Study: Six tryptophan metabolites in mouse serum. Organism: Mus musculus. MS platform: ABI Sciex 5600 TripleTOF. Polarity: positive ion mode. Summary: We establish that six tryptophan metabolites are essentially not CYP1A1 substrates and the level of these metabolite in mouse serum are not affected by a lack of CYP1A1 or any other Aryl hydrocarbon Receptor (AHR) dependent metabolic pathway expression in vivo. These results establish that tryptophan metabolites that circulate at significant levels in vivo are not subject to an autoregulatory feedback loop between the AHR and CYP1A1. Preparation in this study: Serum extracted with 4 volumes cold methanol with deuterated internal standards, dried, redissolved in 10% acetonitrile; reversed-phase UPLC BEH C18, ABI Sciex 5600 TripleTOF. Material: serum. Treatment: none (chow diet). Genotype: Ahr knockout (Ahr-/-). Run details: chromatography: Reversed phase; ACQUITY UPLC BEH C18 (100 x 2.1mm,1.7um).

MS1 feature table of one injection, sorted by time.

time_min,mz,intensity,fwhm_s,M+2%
13.38,490.2450,4.9e3,16,-
13.38,531.2743,4.1e3,13,-
13.38,824.5568,2.6e3,23,-
13.38,799.6610,2.2e3,36,-
13.38,414.0075,1.7e3,10,-
13.43,468.3088,8.9e4,8,-
13.43,490.2905,1.3e4,18,-
13.43,786.6852,1.8e3,23,-
13.47,542.3238,5.2e5,10,5
13.47,564.3050,5.1e4,13,-
13.47,500.2759,1.8e4,13,-
13.47,476.2790,2.5e3,21,-
13.51,566.3225,6.9e3,13,-
13.51,838.6256,3.4e3,36,-
13.51,774.5999,3.2e3,41,-
13.51,538.4235,3.0e3,18,-
13.51,778.5741,2.1e3,31,-
13.56,518.3229,7.7e4,13,-
13.56,810.5923,1.1e4,54,-
13.56,540.3055,1.1e4,13,-
13.56,412.7779,2.7e3,28,-
13.56,801.6182,2.4e3,34,-
13.56,797.6243,1.7e3,26,-
13.56,806.0769,1.6e3,31,-
13.60,814.5591,3.0e3,34,-
13.60,422.2663,2.6e3,44,-
13.60,752.5545,2.2e3,16,-
13.60,768.5559,2.1e3,49,-
13.60,824.6112,1.8e3,31,-
13.64,787.6030,5.9e5,36,-
13.64,494.3234,4.4e5,8,4
13.64,516.3050,4.8e4,8,-
13.64,836.6136,1.0e4,44,-
13.64,506.3596,6.5e3,39,-
13.64,784.0981,2.8e3,21,-
13.64,660.3077,2.5e3,18,-
13.64,471.3097,2.2e3,13,-
13.64,775.6054,1.8e3,31,-
13.64,505.3219,1.5e3,10,-
13.69,422.7640,2.8e3,44,-
13.73,439.3186,4.6e3,8,-
13.73,678.4698,4.5e3,16,-
13.73,820.6165,1.9e3,26,-
13.77,301.2154,4.6e3,8,-
13.77,548.2732,3.6e3,16,-
13.77,744.5521,2.3e3,23,-
13.77,694.4281,2.0e3,21,-
13.81,568.3390,1.6e6,10,10
13.81,590.3212,9.6e4,8,-
13.81,526.2918,8.1e4,13,7
13.81,575.2543,9.4e3,8,-
13.81,566.5406,7.7e3,8,-
13.81,706.4353,4.6e3,16,-
13.81,763.6020,3.0e3,41,-
13.86,544.3392,1.2e6,8,6
13.86,502.2926,9.0e4,10,-
13.86,566.3218,7.1e4,10,-
13.86,300.6331,7.3e3,16,-
13.86,560.2997,3.2e3,16,-
13.86,693.4264,2.8e3,18,-
13.86,787.6734,1.8e3,8,-
13.90,520.3392,2.4e6,8,9
13.90,542.3222,8.9e4,16,-
13.90,478.2923,2.1e4,8,-
13.90,518.6912,1.0e4,21,-
13.90,526.9587,9.6e3,23,-
13.90,786.6852,1.9e3,13,-
13.94,548.2985,1.6e4,13,-
13.94,288.6342,1.2e4,10,-
13.94,588.3745,1.1e4,10,-
13.94,681.4288,5.0e3,18,-
13.94,279.6464,4.9e3,18,-
13.94,289.6308,3.9e3,18,-
13.94,672.4391,2.1e3,16,-
13.94,480.3471,2.0e3,23,-
13.94,629.3936,1.5e3,13,-
13.99,421.7646,5.2e3,16,-
13.99,337.1703,4.0e3,13,-
13.99,785.6560,3.4e3,60,-
13.99,422.7629,3.3e3,16,-
13.99,815.0662,2.5e3,18,-
13.99,723.4922,1.6e3,18,-
14.03,570.3558,7.3e4,8,-
14.03,457.3316,4.0e3,13,-
14.03,796.6274,2.5e3,36,-
14.03,524.3715,2.5e3,16,-
14.03,510.3503,1.9e3,10,-
14.03,529.3107,1.7e3,21,-
14.03,822.6164,1.6e3,21,-
14.03,776.5591,1.6e3,18,-
14.07,508.3401,3.0e4,8,-
14.07,454.2939,8.4e3,10,-
14.07,327.2318,8.0e3,8,-
14.07,794.7334,6.1e3,36,-
14.07,367.2261,3.9e3,10,-
14.07,530.3188,3.6e3,16,-
14.07,507.3653,2.2e3,13,-
14.07,773.6269,1.6e3,10,-
14.07,897.1181,1.5e3,36,-
14.12,496.3401,9.4e5,10,-
14.12,787.6046,8.5e5,13,-
14.12,518.3218,8.8e4,10,-
14.12,267.6470,2.7e3,23,-
14.12,802.6114,1.5e3,13,-
14.12,825.6274,1.4e3,16,-
14.16,869.7681,8.8e3,18,-
14.16,397.2165,3.8e3,13,-
14.16,669.9312,3.4e3,23,-
14.16,784.1134,2.9e3,18,-
14.16,820.6135,2.0e3,26,-
14.16,354.1942,1.9e3,10,-
14.16,785.0935,1.7e3,34,-
14.16,858.5926,1.6e3,16,-
14.16,775.6047,1.5e3,16,-
14.20,786.6010,7.2e5,23,-
14.20,808.5815,7.4e4,18,20
14.20,812.6155,5.5e4,23,-
14.20,303.2320,4.6e4,8,-
14.20,395.2203,9.2e3,21,-
14.20,814.6223,9.1e3,23,-
14.20,838.6265,3.7e3,21,-
14.20,778.5722,3.3e3,26,-
14.20,772.6179,3.0e3,23,-
14.25,546.3560,6.9e5,10,-
14.25,568.3375,8.6e4,10,-
14.25,694.4401,2.7e3,23,-
14.25,257.2461,1.9e3,13,-
14.29,454.2936,4.7e4,8,-
14.29,774.5995,3.3e3,36,-
14.33,496.3401,2.6e6,10,5
14.33,991.6737,1.8e6,8,-
14.33,518.3219,9.5e4,10,-
14.33,494.7699,1.4e4,16,-
14.33,562.8345,1.1e4,10,-
14.33,478.3298,7.2e3,8,-
14.33,502.8070,6.8e3,10,-
14.33,586.2250,1.5e3,18,-
14.38,522.3558,1.6e5,10,-
14.38,276.6337,7.7e3,8,-
14.38,669.4346,3.8e3,28,-
14.38,870.8236,3.7e3,54,-
14.38,277.6316,2.2e3,13,-
14.42,670.4283,3.1e3,26,-
14.42,838.6329,3.1e3,18,-
14.42,822.6016,2.0e3,26,-
14.42,818.5988,1.9e3,28,-
14.42,791.6210,1.8e3,21,-
14.42,769.5566,1.4e3,26,-
14.46,412.7775,3.3e3,21,-
14.46,784.0992,3.1e3,23,-
14.46,776.5589,2.2e3,13,-
14.51,787.6039,6.8e5,13,-
14.51,547.3577,8.3e3,10,-
14.51,815.5610,3.9e3,10,-
14.51,785.6519,2.7e3,10,-
14.51,797.6116,1.5e3,8,-
14.55,747.6002,2.9e3,28,-
14.55,469.1873,1.7e3,18,-
14.59,522.3556,1.7e6,10,7
14.59,544.3379,1.1e5,10,-
14.59,480.3096,4.1e4,10,-
14.59,289.6418,1.1e4,10,-
14.59,504.3433,8.1e3,16,-
14.59,590.5194,8.0e3,10,-
14.59,280.6551,5.5e3,10,-
14.59,682.4376,4.6e3,13,-
14.59,502.2912,2.3e3,13,-
14.59,560.3152,2.0e3,8,-
14.59,764.6109,1.8e3,23,-
14.63,447.3110,6.8e3,8,-
14.63,528.9847,6.3e3,13,-
14.63,290.6380,5.3e3,16,-
14.63,889.6981,3.8e3,16,-
14.68,572.3714,1.1e4,13,-
14.68,548.3716,7.0e3,10,-
14.68,422.2659,4.0e3,31,-
14.68,423.2649,2.9e3,28,-
14.72,482.3597,4.2e4,8,-
14.72,814.5610,3.7e3,91,-
14.76,775.6048,1.9e3,18,-
14.76,339.1602,1.8e3,16,-
14.81,506.3598,5.3e3,28,-
14.81,784.0894,3.3e3,8,-
14.85,421.7643,4.9e3,26,-
14.85,412.7775,3.0e3,70,-
14.85,413.2825,2.8e3,23,-
14.85,797.5913,2.6e3,36,-
14.85,284.2929,2.4e3,13,-
14.85,337.1685,2.4e3,34,-
14.85,800.6659,1.5e3,18,-
14.89,816.0614,2.5e3,44,-
14.89,779.5796,1.5e3,31,-
14.94,548.3713,7.3e4,8,-
14.94,550.3784,4.4e3,13,-
14.94,768.5499,2.0e3,18,-
14.98,510.3553,1.7e5,8,-
14.98,508.3750,2.8e4,10,-
14.98,532.3362,2.2e4,13,-
14.98,530.3582,3.5e3,8,-
14.98,513.3626,2.1e3,10,-
